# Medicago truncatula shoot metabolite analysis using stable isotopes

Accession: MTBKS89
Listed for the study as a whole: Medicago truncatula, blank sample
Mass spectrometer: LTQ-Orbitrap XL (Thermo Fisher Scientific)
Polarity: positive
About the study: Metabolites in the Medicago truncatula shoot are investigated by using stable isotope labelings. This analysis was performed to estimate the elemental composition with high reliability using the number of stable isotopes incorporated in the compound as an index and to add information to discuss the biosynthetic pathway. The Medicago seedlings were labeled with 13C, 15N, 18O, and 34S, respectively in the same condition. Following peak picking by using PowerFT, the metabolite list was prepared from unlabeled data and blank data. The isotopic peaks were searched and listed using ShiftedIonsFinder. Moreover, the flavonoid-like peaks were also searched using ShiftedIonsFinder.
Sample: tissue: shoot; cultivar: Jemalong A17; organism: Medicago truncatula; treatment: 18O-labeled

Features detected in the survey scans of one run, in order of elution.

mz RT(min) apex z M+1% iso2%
165.055 12.27 3.0e5 - - -
233.150 12.27 2.7e5 - - -
492.172 12.27 2.0e5 1 21 18
388.182 12.27 1.1e5 - - -
239.113 12.27 9.6e4 - - -
136.076 12.27 9.3e4 - - -
288.203 12.30 1.1e5 - - -
297.058 12.34 1.6e5 - - -
217.071 12.37 2.3e5 - - -
348.165 12.40 1.7e5 - - -
132.104 12.44 2.7e5 - - -
176.092 12.44 2.1e5 - - -
392.288 12.44 1.5e5 - - -
643.170 12.50 2.3e5 - - -
121.065 12.53 4.9e5 1 9 -
175.026 12.53 3.2e5 2 14 -
356.155 12.53 2.9e5 1 12 -
349.044 12.53 2.3e5 1 14 -
349.053 12.53 2.2e5 - - -
638.215 12.53 2.2e5 - - -
330.071 12.53 1.7e5 2 31 -
448.182 12.53 1.6e5 - - -
195.539 12.53 1.5e5 2 17 -
184.031 12.53 1.5e5 - - -
231.050 12.53 1.4e5 - - -
659.135 12.53 1.3e5 - - -
262.038 12.53 1.2e5 - - -
355.062 12.53 1.1e5 - - -
664.230 12.56 1.5e5 1 26 -
666.245 12.69 2.7e5 1 26 18
166.555 12.69 2.2e5 2 16 -
649.219 12.69 1.9e5 1 23 21
671.201 12.69 1.3e5 1 27 20
388.182 12.73 1.9e5 1 15 -
393.137 12.73 1.4e5 - - -
322.101 12.76 5.6e5 2 24 -
641.191 12.76 3.7e5 1 22 19
217.107 12.76 3.0e5 1 9 5
298.186 12.76 2.0e5 1 14 16
203.139 12.79 2.8e5 1 11 -
239.103 12.79 1.1e5 - - -
102.034 12.83 2.4e5 - - -
269.102 12.83 1.9e5 - - -
324.100 12.83 1.9e5 - - -
190.071 12.87 1.3e5 - - -
152.057 12.90 1.4e5 - - -
189.123 12.90 1.2e5 - - -
133.061 12.97 5.3e5 - - -
258.145 12.97 2.0e5 1 12 -
296.170 12.97 1.1e5 1 14 -
268.139 13.01 2.2e5 1 12 -
284.134 13.01 1.4e5 - - -
170.092 13.04 2.8e5 - - -
273.095 13.04 2.7e5 - - -
261.145 13.08 3.6e5 1 12 -
160.108 13.12 2.7e5 - - -
240.134 13.12 2.6e5 1 11 -
203.082 13.15 4.9e5 1 23 5
241.096 13.15 2.4e5 1 8 -
239.091 13.15 2.2e5 1 13 -
237.087 13.15 1.2e5 - - -
314.182 13.15 9.2e4 1 13 -
203.139 13.18 3.9e5 1 11 -
287.110 13.18 2.0e5 - - -
418.135 13.21 6.2e5 1 19 13
177.091 13.21 1.0e5 - - -
189.123 13.24 2.8e5 1 9 -
191.128 13.24 9.5e4 - - -
282.155 13.28 4.4e5 - - -
272.124 13.28 1.8e5 1 12 -
229.107 13.28 1.2e5 - - -
132.102 13.31 4.6e5 - - -
402.197 13.31 2.1e5 1 19 13
798.288 13.31 1.9e5 1 30 20
781.261 13.31 1.7e5 1 31 24
366.170 13.31 1.5e5 1 15 26
803.244 13.31 1.1e5 1 29 21
410.108 13.31 1.1e5 2 28 -
307.122 13.34 1.2e5 - - -
174.055 13.38 1.4e5 - - -
181.073 13.38 1.2e5 2 20 -
352.138 13.38 1.0e5 - - -
280.129 13.38 9.8e4 - - -
320.109 13.41 2.7e5 1 11 -
254.161 13.41 9.8e4 - - -
195.088 13.45 4.5e5 - - -
171.149 13.45 4.3e5 - - -
167.013 13.45 3.4e5 1 6 -
125.986 13.45 3.4e5 - - -
102.034 13.45 3.0e5 - - -
232.980 13.45 1.5e5 1 7 -
298.150 13.45 1.5e5 - - -
194.118 13.45 1.1e5 - - -
184.003 13.45 1.0e5 - - -
219.098 13.45 1.0e5 - - -
206.102 13.45 9.7e4 - - -
322.129 13.48 3.1e5 - - -
146.081 13.48 1.1e5 - - -
133.061 13.52 5.7e5 - - -
151.549 13.52 3.5e5 - - -
470.031 13.52 1.3e5 - - -
172.063 13.55 4.1e5 1 6 -
284.171 13.55 2.8e5 1 13 13
312.202 13.55 2.2e5 - - -
310.186 13.55 2.1e5 1 13 13
105.091 13.55 1.3e5 - - -
271.065 13.55 1.2e5 - - -
264.104 13.55 1.1e5 - - -
173.562 13.55 9.5e4 - - -
287.110 13.59 5.0e5 1 13 14
375.160 13.59 1.4e5 2 31 -
145.050 13.62 4.5e5 1 6 4
354.149 13.62 4.5e5 2 25 -
529.181 13.62 4.4e5 1 20 17
575.257 13.62 3.8e5 2 51 -
243.093 13.62 2.9e5 2 20 -
498.140 13.62 2.9e5 1 16 -
546.171 13.62 2.5e5 1 17 13
469.187 13.62 2.5e5 1 20 12
489.193 13.62 1.8e5 - - -
361.133 13.62 1.2e5 - - -
268.176 13.62 9.5e4 - - -
307.070 13.65 3.9e5 1 11 7
285.083 13.65 3.6e5 1 11 -
267.082 13.65 1.3e5 - - -
322.035 13.65 1.3e5 - - -
250.077 13.65 1.2e5 - - -
313.087 13.65 1.1e5 - - -
324.060 13.65 1.1e5 1 13 -
364.123 13.72 1.9e5 - - -
190.071 13.75 1.1e5 - - -
180.088 13.75 1.1e5 - - -
462.168 13.79 3.2e5 1 20 18
460.164 13.79 1.5e5 1 18 -
215.139 13.79 1.0e5 1 15 -
305.121 13.86 5.0e5 1 13 9
328.197 13.86 4.7e5 1 14 5
438.143 13.86 4.2e5 1 19 -
300.108 13.86 4.0e5 1 16 10
100.112 13.86 3.0e5 - - -
383.131 13.86 2.2e5 1 13 -
158.081 13.86 2.1e5 - - -
300.165 13.86 1.9e5 1 13 -
320.134 13.86 1.6e5 - - -
342.116 13.86 1.5e5 1 15 -
138.055 13.86 1.4e5 1 7 -
372.129 13.86 1.3e5 - - -
153.041 13.89 5.9e5 1 5 6
269.088 13.89 4.0e5 1 14 -
217.155 13.89 3.3e5 1 11 -
291.070 13.89 1.7e5 1 10 -
232.980 13.89 1.3e5 - - -
211.071 13.89 1.0e5 - - -
360.132 13.89 9.5e4 - - -
253.128 13.93 4.5e5 1 10 8
275.110 13.93 4.4e5 1 10 6
298.186 13.93 3.2e5 1 13 6
270.155 13.93 2.4e5 1 12 6
251.091 13.97 1.3e5 - - -
267.144 13.97 1.1e5 - - -
286.140 14.00 2.7e5 1 13 -
133.061 14.04 5.4e5 - - -
195.088 14.04 4.4e5 - - -
167.013 14.04 3.3e5 - - -
102.034 14.04 3.1e5 - - -
263.095 14.04 2.2e5 - - -
261.090 14.04 1.6e5 - - -
265.099 14.04 1.2e5 - - -
328.160 14.08 1.4e5 - - -
308.134 14.11 3.6e5 1 13 -
313.090 14.11 2.0e5 1 14 -
267.134 14.11 1.1e5 - - -
336.165 14.11 9.4e4 - - -
369.139 14.15 1.8e5 - - -
386.166 14.15 1.5e5 1 11 -
391.121 14.15 1.2e5 - - -
321.141 14.19 5.5e5 1 13 5
133.061 14.19 5.3e5 - - -
299.159 14.19 3.0e5 1 14 -
297.108 14.19 1.7e5 1 12 -
344.217 14.19 1.5e5 1 15 -
319.137 14.19 1.4e5 - - -
137.106 14.19 1.2e5 - - -
144.048 14.22 5.4e5 - - -
312.129 14.22 4.5e5 1 11 10
102.034 14.22 3.2e5 - - -
125.986 14.22 2.7e5 - - -
317.084 14.22 1.5e5 - - -
151.549 14.22 1.1e5 - - -
249.061 14.22 9.8e4 - - -
263.096 14.25 2.5e5 1 15 -
342.140 14.25 1.3e5 1 11 12
160.555 14.25 1.1e5 - - -
281.113 14.29 1.4e5 - - -
320.109 14.29 1.4e5 - - -
325.149 14.29 1.1e5 - - -
163.097 14.29 9.8e4 - - -
322.113 14.32 5.7e5 1 12 10
245.096 14.32 2.3e5 1 11 -
327.069 14.32 1.8e5 - - -
